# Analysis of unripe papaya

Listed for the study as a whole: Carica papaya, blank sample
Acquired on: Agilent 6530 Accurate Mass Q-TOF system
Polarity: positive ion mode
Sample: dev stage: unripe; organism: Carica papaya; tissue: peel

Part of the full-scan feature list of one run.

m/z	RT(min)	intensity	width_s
140.955	5.88	2.5e3	17
111.984	5.88	1.9e3	42
100.934	5.88	1.3e3	2
131.930	5.89	1.4e3	10
99.928	5.91	1.3e3	3
186.962	5.91	1.9e3	2
131.933	5.92	1.3e3	5
140.956	5.94	2.3e3	5
109.944	5.95	1.3e3	39
156.968	5.96	1.7e3	6
176.026	5.96	1.3e3	4
186.962	5.97	1.9e3	1
116.978	5.97	1.5e3	8
131.930	5.97	1.4e3	5
139.966	5.98	2.0e3	12
129.968	5.98	1.3e3	3
191.954	5.98	1.6e3	40
100.935	6.00	1.4e3	8
98.977	6.01	1.4e3	1
98.981	6.02	1.9e3	2
99.968	6.06	1.3e3	24
116.978	6.06	1.3e3	5
77.502	6.06	1.2e3	1
172.976	6.07	1.4e3	3
154.968	6.08	1.3e3	5
100.937	6.08	1.3e3	1
98.980	6.09	1.7e3	2
131.930	6.10	1.4e3	5
694.141	6.11	1.3e3	22
176.028	6.12	1.5e3	6
175.016	6.12	1.4e3	28
143.960	6.14	1.5e3	7
172.972	6.14	1.4e3	3
149.045	6.15	2.1e3	24
133.067	6.15	1.7e3	5
191.951	6.15	1.3e3	2
114.982	6.15	1.9e3	45
159.967	6.15	1.5e3	7
116.983	6.17	1.3e3	7
172.971	6.18	1.5e3	4
